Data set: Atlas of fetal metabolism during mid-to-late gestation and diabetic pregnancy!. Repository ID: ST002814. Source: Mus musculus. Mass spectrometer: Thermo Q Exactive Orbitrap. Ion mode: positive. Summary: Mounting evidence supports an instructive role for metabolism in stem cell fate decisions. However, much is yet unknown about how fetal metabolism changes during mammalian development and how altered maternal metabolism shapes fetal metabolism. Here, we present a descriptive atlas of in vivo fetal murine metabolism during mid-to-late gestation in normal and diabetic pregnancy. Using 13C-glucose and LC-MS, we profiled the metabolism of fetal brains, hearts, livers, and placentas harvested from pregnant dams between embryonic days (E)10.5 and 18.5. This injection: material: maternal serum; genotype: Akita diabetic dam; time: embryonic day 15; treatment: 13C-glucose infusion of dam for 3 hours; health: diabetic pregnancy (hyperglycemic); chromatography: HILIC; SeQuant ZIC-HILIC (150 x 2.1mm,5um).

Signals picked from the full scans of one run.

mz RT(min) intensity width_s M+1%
251.0688 13.88 5.4e3 81 -
240.1699 13.88 4.4e3 50 -
337.8976 13.93 1.3e5 35 -
354.9242 13.93 9.2e4 35 -
342.8531 13.93 4.2e4 35 -
188.0913 13.93 5.1e3 71 -
212.1261 13.99 3.4e4 18 -
314.1696 13.99 5.0e3 25 -
212.0521 14.05 9.7e3 105 -
342.2007 14.05 9.0e3 113 -
364.8349 14.11 3.4e4 35 -
277.1980 14.11 1.1e4 247 -
117.0698 14.11 9.6e3 224 -
173.1164 14.11 7.7e3 197 -
201.1116 14.11 6.4e3 180 -
380.8087 14.11 6.2e3 21 -
138.0546 14.11 5.0e3 67 -
134.0807 14.11 4.9e3 176 -
204.1591 14.11 4.9e3 78 -
154.0858 14.11 4.4e3 71 -
171.1200 14.11 4.1e3 60 -
315.1570 14.17 2.6e4 181 -
212.1079 14.17 1.1e4 213 -
173.1360 14.17 7.7e3 220 -
238.1790 14.17 7.4e3 207 -
191.1099 14.17 7.2e3 200 -
167.1062 14.17 6.8e3 194 -
172.1691 14.17 5.3e3 110 -
331.1719 14.17 4.8e3 35 -
247.0913 14.17 4.8e3 74 -
206.1018 14.17 4.7e3 71 -
250.1792 14.17 4.4e3 28 -
212.0143 14.23 4.0e4 25 -
212.1293 14.23 3.8e4 71 -
89.0712 14.23 7.0e3 194 -
104.0427 14.23 7.0e3 120 -
226.1068 14.23 4.6e3 39 -
145.0491 14.23 4.5e3 32 -
220.9245 14.29 2.3e4 203 -
139.0498 14.29 8.5e3 214 -
